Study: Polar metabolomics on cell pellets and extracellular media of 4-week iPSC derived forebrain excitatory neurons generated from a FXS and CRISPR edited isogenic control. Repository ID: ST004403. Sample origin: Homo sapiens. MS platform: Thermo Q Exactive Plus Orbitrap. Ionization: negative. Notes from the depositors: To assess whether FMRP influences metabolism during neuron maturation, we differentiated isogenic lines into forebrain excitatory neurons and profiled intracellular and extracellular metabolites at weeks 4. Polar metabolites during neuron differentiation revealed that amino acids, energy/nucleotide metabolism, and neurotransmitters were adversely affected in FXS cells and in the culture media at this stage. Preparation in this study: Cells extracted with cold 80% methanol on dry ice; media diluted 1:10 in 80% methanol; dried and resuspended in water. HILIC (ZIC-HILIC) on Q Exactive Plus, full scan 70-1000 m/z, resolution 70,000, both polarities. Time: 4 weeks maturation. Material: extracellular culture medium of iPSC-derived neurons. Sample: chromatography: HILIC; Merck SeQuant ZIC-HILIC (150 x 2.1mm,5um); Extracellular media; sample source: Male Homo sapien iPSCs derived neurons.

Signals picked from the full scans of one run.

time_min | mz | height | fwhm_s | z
13.43 | 112.936 | 2.0e5 | 12 | -
13.43 | 126.019 | 1.9e5 | 7 | -
13.43 | 181.051 | 1.7e5 | 4 | -
13.43 | 251.105 | 1.5e5 | 4 | -
13.43 | 256.084 | 1.2e5 | 4 | -
13.43 | 165.066 | 1.1e5 | 23 | -
13.43 | 239.069 | 1.1e5 | 5 | -
13.43 | 268.096 | 1.0e5 | 4 | -
13.43 | 234.063 | 1.0e5 | 4 | -
13.43 | 240.100 | 1.0e5 | 4 | -
13.43 | 308.127 | 8.6e4 | 4 | -
13.43 | 227.094 | 8.5e4 | 4 | -
13.43 | 235.074 | 8.4e4 | 4 | -
13.48 | 133.013 | 1.0e5 | 10 | -
13.48 | 174.954 | 9.4e4 | 19 | -
13.50 | 170.996 | 1.0e5 | 20 | -
13.53 | 195.905 | 1.3e5 | 19 | -
13.53 | 117.055 | 1.0e5 | 108 | -
13.60 | 272.884 | 1.0e5 | 15 | 1
13.62 | 220.084 | 1.7e5 | 6 | -
13.62 | 140.965 | 1.2e5 | 39 | -
13.62 | 233.068 | 1.2e5 | 6 | -
13.62 | 223.083 | 9.0e4 | 7 | -
13.65 | 117.019 | 5.3e5 | 9 | -
13.65 | 90.970 | 2.5e5 | 207 | -
13.65 | 197.083 | 1.5e5 | 7 | -
13.65 | 188.939 | 9.7e4 | 19 | -
13.65 | 170.071 | 9.5e4 | 6 | -
13.65 | 199.098 | 9.3e4 | 7 | -
13.67 | 185.118 | 9.0e4 | 7 | -
13.69 | 224.916 | 1.1e5 | 7 | -
13.72 | 158.126 | 9.0e4 | 19 | -
13.72 | 215.009 | 8.5e4 | 20 | -
13.74 | 91.021 | 3.5e5 | 393 | -
13.74 | 133.013 | 9.1e4 | 9 | -
13.77 | 93.027 | 1.1e5 | 9 | -
13.77 | 147.019 | 1.0e5 | 12 | -
13.79 | 89.013 | 5.9e5 | 12 | -
13.79 | 164.082 | 5.2e5 | 12 | -
13.79 | 163.050 | 2.6e5 | 12 | -
